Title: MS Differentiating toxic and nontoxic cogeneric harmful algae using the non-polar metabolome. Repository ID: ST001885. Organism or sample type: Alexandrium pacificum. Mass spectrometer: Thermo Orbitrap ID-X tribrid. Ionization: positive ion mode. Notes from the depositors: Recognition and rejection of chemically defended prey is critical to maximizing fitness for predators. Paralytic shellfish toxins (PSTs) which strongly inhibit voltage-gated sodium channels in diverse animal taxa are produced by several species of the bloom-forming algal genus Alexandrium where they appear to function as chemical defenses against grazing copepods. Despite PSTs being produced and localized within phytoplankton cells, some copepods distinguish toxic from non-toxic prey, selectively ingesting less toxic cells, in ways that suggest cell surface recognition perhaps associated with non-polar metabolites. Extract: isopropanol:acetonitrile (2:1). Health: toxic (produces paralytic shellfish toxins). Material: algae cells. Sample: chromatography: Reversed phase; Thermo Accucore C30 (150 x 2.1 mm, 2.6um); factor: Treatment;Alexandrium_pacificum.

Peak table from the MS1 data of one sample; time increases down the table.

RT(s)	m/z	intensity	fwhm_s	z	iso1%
147	395.352	6.9e5	4	-	-
147	369.298	6.9e5	2	-	-
147	481.425	6.1e5	7	-	-
147	472.363	6.1e5	3	-	-
147	642.473	5.8e5	4	-	-
147	385.274	5.5e5	3	-	-
147	798.573	1.5e6	3	1	55
147	538.431	1.4e6	3	1	19
147	642.515	1.3e6	3	1	37
147	498.452	1.1e6	7	1	40
147	641.381	8.7e5	6	1	38
147	744.505	7.6e5	5	-	-
148	818.578	2.3e6	6	1	54
148	608.473	1.7e6	4	-	-
148	960.633	1.5e6	4	1	60
148	578.409	1.2e6	10	1	34
148	650.463	9.3e5	3	-	-
148	499.361	6.4e5	2	-	-
148	682.468	5.6e5	4	1	43
148	719.450	3.0e6	3	1	37
148	696.526	2.9e6	3	1	31
148	714.494	2.7e6	3	1	47
148	598.489	1.8e6	3	1	29
148	866.578	1.0e6	3	1	41
148	494.405	1.0e6	3	-	-
148	604.457	1.0e6	4	1	41
148	746.521	9.2e5	3	1	45
148	802.583	6.7e5	7	-	-
148	664.457	6.5e5	5	-	-
148	609.413	5.8e5	6	1	35
149	760.573	3.7e6	3	1	53
149	681.434	3.6e6	4	1	44
149	742.526	3.4e6	3	1	49
149	930.426	2.7e6	3	1	61
149	664.478	2.6e6	4	1	50
149	972.473	2.4e6	3	1	57
149	885.368	1.1e6	3	1	69
149	564.447	1.1e6	3	-	-
149	910.556	1.1e6	3	1	40
149	526.483	1.1e6	7	1	33
149	883.570	1.0e6	3	1	37
149	878.614	9.4e5	4	-	-
149	879.618	9.0e5	3	-	-
149	409.452	8.6e5	3	1	42
149	661.408	8.5e5	4	-	-
149	906.646	7.9e5	2	1	51
149	684.484	7.6e5	3	-	-
149	978.666	7.2e5	3	1	67
149	432.388	6.6e5	8	-	-
150	904.593	4.4e6	7	1	60
150	554.463	2.2e6	3	1	28
150	888.599	2.0e6	7	1	71
150	713.462	1.8e6	3	1	41
150	656.452	1.7e6	6	1	51
150	986.489	1.5e6	3	1	63
150	642.494	8.5e5	4	1	49
150	512.467	7.1e5	9	1	43
150	636.426	6.9e5	6	-	-
150	920.688	5.5e5	3	-	-
150	804.562	2.5e6	6	1	48
150	886.583	1.7e6	7	1	56
150	770.557	1.5e6	3	1	48
150	619.418	1.3e6	5	1	33
150	784.573	1.2e6	4	1	64
150	520.421	1.0e6	4	-	-
150	614.463	7.8e5	5	1	37
150	450.379	5.8e5	3	-	-
151	652.500	2.8e6	3	1	38
151	705.434	2.2e6	3	1	48
151	431.384	2.0e6	8	-	-
151	788.567	1.2e6	7	1	62
151	407.313	9.0e5	3	-	-
151	484.436	7.4e5	8	1	40
151	786.552	7.2e5	9	-	-
151	409.329	4.7e6	3	1	27
151	510.436	3.0e6	3	1	26
151	404.373	1.9e6	3	1	23
151	317.248	1.4e6	3	1	25
151	228.196	1.1e6	9	-	-
151	756.541	1.0e6	4	-	-
151	244.191	6.2e5	4	-	-
151	568.494	5.8e5	10	1	42
151	684.541	5.6e5	7	1	41
152	964.649	1.3e6	4	1	68
152	600.447	1.2e6	4	1	33
152	605.403	8.6e5	3	1	31
152	473.431	8.0e5	7	1	28
152	405.213	7.3e5	12	-	-
152	832.636	6.4e5	3	1	40
152	503.334	6.2e5	3	-	-
152	728.510	3.5e6	6	1	44
152	505.329	1.2e6	3	1	31
152	483.347	1.1e6	3	1	45
152	950.635	1.1e6	3	1	57
152	628.478	8.0e5	4	1	32
152	788.609	8.0e5	3	1	34
152	854.614	5.7e5	3	1	52
153	934.617	3.2e6	3	1	70
153	466.410	3.2e6	3	1	28
153	917.591	3.1e6	3	1	60
153	671.513	9.2e5	3	1	44
153	670.526	6.2e5	6	-	-
153	863.559	5.9e5	2	1	55
153	962.648	4.0e6	3	1	60
153	608.473	1.7e6	3	1	48
153	830.578	9.8e5	5	-	-
153	606.440	7.1e5	8	-	-
154	772.573	1.9e6	3	1	44
154	786.588	1.4e6	3	1	47
154	707.450	9.2e5	6	1	50
154	405.357	8.4e5	3	-	-
154	744.583	7.3e5	3	-	-
154	686.499	6.8e5	3	-	-
154	644.452	5.6e5	4	-	-
155	730.526	2.4e6	3	1	47
155	422.384	2.2e6	4	1	25
155	658.468	1.4e6	4	-	-
155	714.446	1.0e6	4	1	25
155	700.557	6.0e5	3	-	-
155	702.494	3.1e6	4	1	47
155	583.415	1.4e6	6	1	54
155	640.457	9.6e5	8	1	49
155	682.468	9.1e5	6	1	47
155	1004.719	8.0e5	3	1	68
155	586.410	6.9e5	3	1	54
156	951.507	4.6e6	3	1	55
156	312.326	8.2e5	5	-	-
156	706.526	7.5e5	4	-	-
156	652.478	6.6e5	7	1	58
156	974.583	5.8e5	3	1	64
156	395.388	3.1e6	4	1	32
156	776.462	2.9e6	3	1	41
156	949.561	1.7e6	3	-	-
156	412.415	1.1e6	4	1	26
156	1875.070	5.8e5	2	1	129
157	678.494	3.3e6	4	1	40
157	378.358	2.5e6	3	1	22
157	361.331	1.8e6	3	1	20
157	293.248	1.6e6	3	-	-
157	564.447	1.4e6	3	1	36
157	546.437	1.4e6	5	-	-
157	478.389	1.0e6	5	-	-
157	725.521	8.1e5	3	2	73
157	828.547	6.2e5	2	-	-
157	656.531	6.0e5	3	-	-
157	776.438	2.8e6	3	1	36
157	436.342	2.4e6	4	1	29
157	767.509	1.8e6	3	1	50
157	806.557	7.5e5	3	1	43
158	442.473	3.1e6	3	1	32
158	703.508	8.8e5	3	2	69
158	826.532	6.6e5	2	1	45
158	612.505	6.0e5	3	-	-
158	992.682	4.8e6	3	1	67
158	393.298	3.5e6	8	1	25
158	744.541	2.5e6	3	1	49
158	657.497	2.4e6	6	1	54
158	936.569	2.4e6	3	1	46
158	703.680	2.3e6	2	1	36
158	745.502	2.3e6	3	1	60
158	455.334	2.0e6	2	-	-
158	385.390	2.0e6	3	1	24
158	753.612	2.0e6	3	1	41
158	806.534	1.7e6	3	1	59
158	740.546	1.6e6	7	1	50
158	826.604	1.6e6	3	1	46
158	342.350	1.4e6	3	1	20
158	789.635	1.4e6	3	1	61
158	465.430	1.3e6	3	1	34
158	681.495	1.3e6	3	2	60
158	482.457	1.2e6	4	-	-
158	731.450	1.1e6	3	1	43
158	645.413	1.0e6	3	-	-
158	848.513	9.9e5	3	1	68
158	726.494	9.2e5	5	-	-
158	583.364	8.8e5	2	-	-
158	284.295	7.6e5	2	-	-
158	317.305	7.4e5	2	-	-
158	852.599	6.3e5	5	-	-
158	409.368	6.1e5	3	-	-
158	759.481	5.8e5	4	1	72
159	343.263	2.2e6	4	1	25
159	804.562	2.1e6	3	-	-
159	1051.829	1.6e6	2	1	55
159	659.482	1.3e6	3	2	82
159	645.470	1.2e6	3	1	52
159	754.526	9.8e5	4	1	39
159	854.635	9.2e5	4	1	72
159	768.584	7.8e5	6	1	57
159	517.423	7.4e5	2	-	-
159	681.413	7.3e5	3	-	-
159	529.350	7.2e5	2	-	-
159	279.159	7.2e5	6	-	-
159	880.594	6.8e5	4	1	90
159	922.560	5.6e5	7	1	84
159	831.582	5.6e5	3	-	-
159	990.703	3.1e6	4	1	67
159	888.599	1.7e6	5	1	69
159	868.570	1.1e6	4	1	62
159	607.436	1.1e6	5	-	-
159	360.290	1.0e6	4	-	-
159	818.578	1.0e6	4	1	46
159	742.526	6.7e5	3	1	39
160	704.510	3.5e6	4	1	44
160	976.599	2.4e6	4	1	53
160	755.521	2.2e6	3	1	56
160	621.520	1.6e6	3	1	39
160	788.567	1.4e6	6	1	49
160	693.473	1.2e6	4	-	-
160	709.465	1.1e6	4	-	-
160	880.540	1.0e6	4	1	66
160	173.448	8.0e5	6	-	-
160	661.446	7.8e5	3	-	-
160	637.468	7.8e5	6	2	72
160	495.441	7.2e5	3	-	-
160	333.242	7.0e5	4	-	-
160	626.463	6.6e5	5	-	-
160	1032.662	6.3e5	3	1	71
160	772.572	6.2e5	2	-	-
160	1884.057	6.0e5	4	-	-
161	644.489	1.2e6	10	-	-
161	875.584	9.2e5	3	-	-
161	605.478	8.4e5	4	-	-
161	640.515	8.0e5	6	1	42
161	1879.603	7.5e5	3	1	100
161	740.462	7.2e5	3	-	-
161	698.542	7.0e5	3	-	-
161	498.379	6.2e5	4	-	-
161	1212.877	6.1e5	3	-	-
161	514.410	5.8e5	4	-	-
161	711.482	5.6e5	8	-	-
161	368.425	4.6e6	4	1	30
161	798.588	3.9e6	4	1	55
161	756.541	3.9e6	4	1	47
161	812.604	3.2e6	3	1	45
161	766.583	1.8e6	3	1	44
161	684.484	1.5e6	7	1	52
161	668.489	1.4e6	9	1	52
161	666.473	9.1e5	8	1	49
161	787.620	7.3e5	3	1	69
161	1018.646	6.7e5	4	-	-
162	708.484	3.8e6	7	1	43
162	869.648	1.6e6	4	1	58
162	864.693	1.2e6	2	1	44
162	502.410	1.1e6	4	-	-
162	974.564	9.9e5	4	1	42
162	905.625	7.7e5	4	-	-
162	691.476	6.9e5	6	-	-
162	671.428	5.9e5	8	-	-
162	828.599	4.3e6	3	1	55
162	593.442	2.5e6	4	1	28
162	660.484	1.8e6	8	1	44
162	713.439	1.5e6	6	-	-
162	561.415	1.3e6	4	1	54
162	642.473	1.3e6	7	1	40
162	654.494	1.2e6	6	1	39
162	655.489	1.1e6	3	1	37
162	665.439	1.1e6	5	-	-
162	770.557	8.1e5	3	1	42
162	654.515	8.0e5	3	1	51
162	820.573	7.3e5	3	1	58
162	1168.850	5.9e5	3	1	80
162	862.603	5.7e5	5	-	-
163	712.572	3.7e6	3	1	46
163	832.573	3.3e6	3	1	55
163	416.373	2.8e6	9	1	28
163	436.342	2.6e6	3	1	24
163	583.415	2.0e6	4	1	43
163	724.557	1.4e6	4	1	40
163	611.452	1.4e6	3	1	44
163	492.405	1.1e6	3	-	-
163	1124.824	7.1e5	3	1	69
163	689.439	6.3e5	7	1	52
163	507.366	6.3e5	6	-	-
163	259.190	6.0e5	9	-	-
163	730.583	1.8e6	3	1	49
163	478.389	1.6e6	4	1	39
163	792.541	1.2e6	3	1	55
163	571.429	7.0e5	3	-	-
163	661.465	6.2e5	7	-	-
164	697.444	1.6e6	8	1	45
164	673.445	9.3e5	5	1	52
164	690.473	9.2e5	7	-	-
164	659.450	8.3e5	7	-	-
164	1080.798	7.3e5	3	1	66
164	549.416	6.2e5	3	2	47
164	843.595	5.9e5	3	-	-
164	708.416	4.1e6	3	1	32
164	792.518	4.1e6	4	1	50
164	381.298	3.3e6	3	1	23
164	715.455	3.1e6	4	1	45
164	722.431	2.6e6	4	1	45
164	666.369	2.3e6	4	1	61
164	746.596	2.2e6	3	-	-
164	769.574	1.3e6	2	-	-
164	739.606	1.2e6	2	-	-
164	741.640	1.2e6	3	-	-
164	764.606	1.2e6	3	-	-
164	647.428	1.2e6	5	1	47
164	649.445	1.1e6	6	1	37
164	388.342	1.1e6	12	-	-
164	759.651	1.1e6	3	-	-
164	402.339	1.1e6	3	-	-
164	695.428	7.7e5	6	1	51
164	625.446	6.6e5	5	1	40
164	606.509	5.8e5	4	-	-
164	608.452	5.7e5	3	-	-
164	770.668	5.6e5	3	1	64
165	760.647	4.4e6	3	1	45
165	621.311	2.9e6	4	1	44
165	643.293	2.8e6	3	1	28
165	647.450	2.7e6	6	-	-
165	955.539	1.9e6	2	1	52
165	686.499	9.4e5	5	1	52
165	359.316	9.2e5	3	-	-
165	540.499	9.1e5	9	1	43
165	777.455	7.6e5	2	-	-
165	505.350	7.2e5	3	-	-
165	839.563	6.9e5	3	1	40
165	545.454	6.8e5	4	-	-
165	376.342	6.2e5	3	-	-
165	645.492	5.6e5	7	-	-
166	772.500	4.4e6	3	1	40
166	699.460	1.4e6	7	1	45
166	694.466	1.3e6	3	1	45
166	500.395	1.0e6	4	1	35
166	653.439	7.9e5	4	1	36
166	677.460	7.0e5	9	1	43
166	857.610	6.7e5	5	1	47
166	646.504	5.8e5	9	-	-
166	673.502	5.8e5	6	-	-
166	1036.772	5.6e5	4	1	70
166	696.484	2.8e6	3	1	40
166	758.556	1.1e6	2	1	47
166	1150.794	1.0e6	3	1	94
166	760.500	9.8e5	3	1	39
166	680.531	9.7e5	5	1	45
166	701.439	9.3e5	4	1	58
166	992.745	7.2e5	3	-	-
166	904.525	7.0e5	3	-	-
167	694.504	4.6e6	8	1	44
167	605.420	3.1e6	3	1	40
167	648.484	1.8e6	4	1	43
167	331.227	1.6e6	3	1	25
167	854.577	1.3e6	4	1	38
167	659.467	9.4e5	3	-	-
167	767.473	7.9e5	3	1	73
167	670.504	7.8e5	7	1	42
167	886.537	7.5e5	3	-	-
167	660.471	6.6e5	3	-	-
167	633.509	5.7e5	3	1	34
167	642.494	3.6e6	5	1	36
167	692.489	3.2e6	10	1	45
167	1555.921	1.9e6	3	1	99
167	1741.050	1.5e6	3	1	84
167	810.496	1.0e6	4	1	42
167	880.687	9.9e5	3	-	-
167	648.453	9.8e5	7	1	30
167	724.515	7.1e5	4	1	55
167	173.448	6.6e5	14	-	-
167	766.562	5.7e5	3	1	34
167	868.594	5.6e5	3	-	-
168	979.539	1.2e6	4	1	59
168	662.499	1.1e6	7	1	61
168	610.468	9.7e5	6	1	28
168	794.557	9.2e5	4	-	-
168	670.526	1.6e6	4	1	49
168	728.567	1.6e6	5	1	41
168	738.531	1.1e6	8	1	44
168	948.720	8.7e5	4	1	44
168	708.541	7.1e5	4	1	41
168	532.457	5.8e5	4	-	-
169	680.510	1.2e6	5	1	48
169	806.557	1.2e6	4	1	56
169	622.504	9.2e5	4	1	43
169	675.462	8.7e5	4	-	-
169	666.531	8.5e5	4	1	45
169	458.420	7.5e5	10	1	31
169	624.484	6.4e5	4	-	-
169	596.452	6.1e5	4	-	-
169	904.693	1.1e6	3	1	50
169	722.536	1.0e6	4	1	61
169	636.505	7.7e5	3	-	-
170	367.336	1.7e6	3	1	29
170	657.513	8.4e5	3	-	-
171	764.546	1.1e6	4	1	49
171	706.526	1.1e6	4	1	46
171	946.641	9.8e5	3	1	62
171	860.667	9.6e5	3	1	67
171	864.575	8.0e5	9	1	61
171	884.667	7.7e5	4	1	50
171	741.470	7.3e5	2	-	-
171	594.473	5.6e5	9	-	-
171	774.516	3.6e6	4	1	55
171	700.536	1.5e6	3	1	43
171	909.679	8.8e5	3	1	63
171	588.483	7.5e5	4	1	54
171	779.471	7.4e5	3	-	-
172	868.651	2.7e6	4	1	49
172	904.724	1.1e6	4	1	55
